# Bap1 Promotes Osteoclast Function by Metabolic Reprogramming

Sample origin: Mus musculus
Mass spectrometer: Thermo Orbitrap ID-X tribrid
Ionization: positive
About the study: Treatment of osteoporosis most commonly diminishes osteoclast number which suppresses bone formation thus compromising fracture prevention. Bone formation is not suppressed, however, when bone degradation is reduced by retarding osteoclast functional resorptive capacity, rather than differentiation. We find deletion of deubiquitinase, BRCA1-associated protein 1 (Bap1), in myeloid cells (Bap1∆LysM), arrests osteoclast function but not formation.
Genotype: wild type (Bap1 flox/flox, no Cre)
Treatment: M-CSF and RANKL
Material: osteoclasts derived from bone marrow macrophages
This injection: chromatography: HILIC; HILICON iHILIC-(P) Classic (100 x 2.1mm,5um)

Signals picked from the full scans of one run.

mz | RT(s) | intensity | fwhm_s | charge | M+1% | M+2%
257.663 | 321 | 1.3e4 | 12 | - | - | -
104.071 | 322 | 1.5e5 | 47 | - | - | -
418.266 | 322 | 1.4e5 | 16 | 1 | 23 | -
584.304 | 322 | 1.0e5 | 7 | - | - | -
409.219 | 322 | 9.3e4 | 12 | - | - | -
244.166 | 322 | 6.8e4 | 12 | - | - | -
179.129 | 322 | 6.4e4 | 10 | - | - | -
719.372 | 322 | 6.3e4 | 7 | - | - | -
454.302 | 322 | 5.7e4 | 14 | - | - | -
589.794 | 322 | 5.2e4 | 17 | - | - | -
600.372 | 322 | 5.2e4 | 7 | - | - | -
446.261 | 322 | 4.8e4 | 24 | - | - | -
482.309 | 322 | 4.4e4 | 10 | - | - | -
227.655 | 322 | 3.6e4 | 12 | - | - | -
261.661 | 322 | 3.5e4 | 28 | - | - | -
426.745 | 322 | 3.3e4 | 14 | 2 | 80 | -
499.299 | 322 | 3.2e4 | 9 | - | - | -
137.082 | 322 | 2.6e4 | 67 | - | - | -
544.346 | 322 | 2.6e4 | 9 | - | - | -
327.700 | 322 | 2.5e4 | 16 | - | - | -
401.240 | 322 | 2.5e4 | 7 | - | - | -
239.139 | 322 | 2.4e4 | 22 | - | - | -
228.650 | 322 | 2.2e4 | 14 | - | - | -
714.374 | 322 | 2.2e4 | 10 | - | - | -
422.240 | 322 | 1.8e4 | 7 | - | - | -
458.260 | 322 | 1.5e4 | 9 | - | - | -
462.256 | 322 | 1.4e4 | 10 | - | - | -
338.711 | 322 | 1.3e4 | 9 | - | - | -
645.393 | 324 | 1.8e5 | 10 | 1 | 34 | -
351.201 | 324 | 9.6e4 | 12 | 2 | 42 | -
229.118 | 324 | 8.5e4 | 36 | - | - | -
657.855 | 324 | 7.0e4 | 9 | 2 | 61 | -
186.160 | 324 | 4.4e4 | 10 | - | - | -
428.250 | 324 | 4.2e4 | 14 | - | - | -
384.163 | 324 | 3.5e4 | 7 | - | - | -
148.097 | 324 | 2.5e4 | 9 | - | - | -
476.283 | 324 | 2.0e4 | 14 | - | - | -
248.032 | 324 | 1.9e4 | 12 | - | - | -
540.278 | 324 | 1.7e4 | 7 | - | - | -
166.086 | 324 | 1.6e4 | 12 | - | - | -
